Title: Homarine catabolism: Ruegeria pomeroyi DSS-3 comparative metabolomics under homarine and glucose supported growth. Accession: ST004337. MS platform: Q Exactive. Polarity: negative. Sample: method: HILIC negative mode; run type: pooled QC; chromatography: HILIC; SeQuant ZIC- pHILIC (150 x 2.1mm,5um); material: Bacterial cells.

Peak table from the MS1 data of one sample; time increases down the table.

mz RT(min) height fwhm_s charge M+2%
152.0456 12.59 4.9e4 24 - -
68.9945 12.59 4.1e4 8 - -
164.0457 12.61 5.2e4 12 - -
119.0239 12.61 4.9e4 18 - -
107.0371 12.61 4.8e4 13 - -
185.0823 12.61 4.3e4 12 - -
202.0727 12.63 4.9e4 26 - -
98.0235 12.64 1.6e5 138 - -
146.0714 12.64 6.7e4 33 - -
173.0459 12.64 5.0e4 24 - -
148.1122 12.64 4.4e4 10 - -
105.9347 12.64 3.8e4 13 - -
145.0510 12.66 3.4e5 17 - -
82.0286 12.66 3.2e5 9 - -
65.0132 12.66 3.2e5 5 - -
92.0242 12.66 2.7e5 9 - -
136.0505 12.66 2.6e5 6 - -
122.0349 12.66 1.7e5 5 - -
65.9973 12.66 1.6e5 5 - -
159.0668 12.66 1.4e5 9 - -
66.0085 12.66 1.3e5 10 - -
138.0662 12.66 1.3e5 16 - -
111.0552 12.66 1.2e5 9 - -
97.0395 12.66 1.1e5 12 - -
149.0459 12.66 1.0e5 9 - -
108.0192 12.66 1.0e5 6 - -
147.0666 12.66 9.9e4 17 - -
121.0396 12.66 8.2e4 21 - -
137.0346 12.66 7.8e4 14 - -
134.0713 12.66 7.5e4 17 - -
93.0082 12.66 6.7e4 26 - -
113.0345 12.66 5.7e4 14 - -
190.0728 12.66 5.5e4 12 - -
84.0191 12.66 5.2e4 10 - -
116.0342 12.66 5.2e4 7 - -
127.0502 12.66 5.0e4 50 - -
140.0455 12.66 5.0e4 13 - -
112.0392 12.66 4.9e4 12 - -
146.0349 12.66 4.8e4 25 - -
110.0429 12.66 4.5e4 15 - -
156.9956 12.66 4.3e4 16 - -
157.0112 12.66 4.0e4 8 - -
164.0820 12.66 3.9e4 13 - -
397.1135 12.67 5.1e4 12 - -
375.1311 12.69 2.0e5 13 - -
61.0166 12.69 1.6e5 6 - -
389.1260 12.69 5.2e4 15 - -
416.1449 12.71 1.7e5 12 - -
239.1399 12.71 3.8e4 11 - -
352.1460 12.72 2.4e5 13 - -
214.0810 12.72 1.2e5 12 - -
355.1535 12.72 5.9e4 12 - -
105.0446 12.74 1.6e5 9 - -
171.0668 12.74 1.6e5 27 - -
131.0353 12.74 1.5e5 8 - -
118.0399 12.74 1.3e5 27 - -
187.0619 12.74 5.7e4 24 - -
481.0959 12.74 5.7e4 13 - -
160.0507 12.74 5.7e4 12 - -
103.0025 12.76 1.5e5 13 - -
111.0188 12.76 8.2e4 17 - -
171.1382 12.76 4.0e4 6 - -
61.0027 12.77 1.0e5 12 - -
221.1544 12.77 5.6e4 74 - -
172.0621 12.79 5.6e4 25 - -
216.0886 12.81 4.5e4 13 - -
165.0185 12.82 4.2e5 10 1 -
226.8304 12.86 4.4e4 8 - -
146.0237 12.86 3.9e4 16 - -
115.0025 12.87 2.5e5 16 - -
71.0126 12.87 4.9e4 16 - -
89.0232 12.89 6.7e4 30 - -
131.0353 12.91 1.4e5 7 - -
213.0736 12.91 1.2e5 17 - -
61.0267 12.91 4.3e4 9 - -
152.0344 12.91 3.9e4 10 - -
148.0506 12.92 2.2e5 6 - -
134.0350 12.92 2.0e5 8 - -
130.0400 12.92 1.7e5 7 - -
144.9745 12.92 9.0e4 14 - -
177.0774 12.92 8.4e4 6 - -
161.0460 12.92 5.5e4 4 - -
67.0289 12.92 5.5e4 6 - -
84.0191 12.92 5.1e4 6 - -
140.0455 12.92 4.9e4 6 - -
139.0503 12.92 4.1e4 14 - -
152.0455 12.92 3.9e4 7 - -
117.9275 12.92 3.8e4 16 - -
110.0428 12.96 5.1e4 31 - -
195.9054 12.96 4.2e4 20 - -
322.8862 12.99 5.3e4 59 - -
152.9853 13.04 1.2e5 9 - -
482.1019 13.04 6.1e4 15 - -
84.9895 13.04 3.8e4 18 - -
61.0363 13.06 7.0e4 5 - -
83.0238 13.11 4.1e5 9 - -
61.0060 13.11 4.9e4 15 - -
61.0258 13.11 4.8e4 13 - -
105.9347 13.11 4.8e4 21 - -
160.0507 13.11 4.2e4 8 - -
139.9745 13.11 3.9e4 20 - -
162.9592 13.14 2.1e5 58 - -
82.9597 13.14 4.3e4 33 - -
180.9574 13.16 8.9e4 65 - -
68.9945 13.16 4.4e4 9 - -
107.0371 13.16 4.2e4 28 - -
61.0164 13.19 8.1e4 10 - -
226.8316 13.19 4.3e4 14 - -
108.0555 13.21 4.1e4 10 - -
120.0192 13.21 3.9e4 6 - -
94.0286 13.21 3.9e4 5 - -
116.0242 13.22 4.3e4 8 - -
190.0728 13.22 4.3e4 12 - -
473.2829 13.24 4.6e4 27 - -
214.0807 13.25 1.3e5 28 - -
123.0188 13.25 5.9e4 17 - -
157.0112 13.25 4.9e4 40 - -
164.0457 13.25 4.3e4 16 - -
67.0289 13.27 5.2e4 4 - -
228.9315 13.29 1.3e5 44 - -
188.9387 13.29 1.2e5 67 - -
123.9009 13.29 4.3e4 19 - -
96.9762 13.31 3.2e5 6 - -
222.9146 13.31 8.5e4 56 - -
140.9645 13.31 6.4e4 51 - -
204.9127 13.32 8.0e4 46 - -
61.0052 13.32 3.8e4 5 - -
144.0557 13.34 6.4e4 37 - -
92.0242 13.36 2.1e5 23 - -
213.0736 13.36 1.2e5 17 - -
198.0779 13.36 7.1e4 18 - -
202.0727 13.36 5.6e4 19 - -
173.0460 13.36 5.1e4 25 - -
96.0555 13.37 5.6e4 40 - -
256.9142 13.37 3.9e4 35 - -
122.9664 13.39 1.1e5 83 - -
262.9073 13.39 5.7e4 37 - -
127.0502 13.39 4.0e4 19 - -
100.9844 13.40 2.0e5 122 - -
61.0168 13.40 1.4e5 7 - -
235.1211 13.40 6.5e4 131 - -
246.9297 13.40 6.3e4 23 - -
61.0260 13.40 5.4e4 18 - -
90.9701 13.44 4.2e5 92 - -
146.0449 13.44 4.2e5 4 - -
112.9981 13.44 2.1e5 4 - -
248.9732 13.44 1.5e5 5 - -
117.9275 13.44 1.2e5 7 - -
108.0190 13.44 1.1e5 5 - -
156.9957 13.44 1.1e5 6 - -
165.0186 13.44 1.1e5 4 - -
72.9918 13.44 9.8e4 6 - -
166.0614 13.44 6.7e4 11 - -
134.0713 13.44 6.3e4 39 - -
187.0619 13.44 5.0e4 27 - -
128.0091 13.44 4.6e4 11 - -
95.9749 13.44 4.2e4 45 - -
78.9177 13.44 4.0e4 11 - -
120.0192 13.44 4.0e4 10 - -
65.0132 13.45 3.0e5 4 - -
68.0130 13.45 2.7e5 4 - -
136.0506 13.45 2.3e5 5 - -
92.0242 13.45 2.2e5 3 - -
134.0349 13.45 2.2e5 5 - -
121.0508 13.45 2.1e5 5 - -
148.0506 13.45 2.1e5 5 - -
163.0616 13.45 2.1e5 5 - -
122.0348 13.45 2.0e5 5 - -
82.0398 13.45 1.9e5 5 - -
131.0353 13.45 1.9e5 6 - -
120.0555 13.45 1.8e5 9 - -
150.0663 13.45 1.7e5 6 - -
95.0238 13.45 1.5e5 5 - -
111.0552 13.45 1.4e5 5 - -
107.0432 13.45 1.4e5 6 - -
175.0618 13.45 1.4e5 10 - -
157.0510 13.45 1.3e5 10 - -
159.0668 13.45 1.3e5 5 - -
107.0239 13.45 1.3e5 4 - -
171.0668 13.45 1.2e5 6 - -
121.0396 13.45 9.9e4 6 - -
138.0662 13.45 9.4e4 14 - -
125.0345 13.45 9.3e4 6 - -
111.0188 13.45 9.1e4 5 - -
189.0775 13.45 8.0e4 26 - -
149.0459 13.45 7.8e4 11 - -
90.0085 13.45 7.3e4 9 - -
173.0824 13.45 6.5e4 9 - -
146.0714 13.45 6.0e4 37 - -
161.0458 13.45 5.7e4 33 - -
160.0508 13.45 5.4e4 12 - -
138.0298 13.45 5.2e4 25 - -
164.0456 13.45 5.1e4 5 - -
172.0621 13.45 5.0e4 6 - -
116.0342 13.45 4.8e4 42 - -
190.0728 13.45 4.6e4 11 - -
133.0396 13.45 4.5e4 24 - -
191.0568 13.45 4.1e4 22 - -
68.9945 13.45 4.1e4 10 - -
150.0299 13.45 4.0e4 17 - -
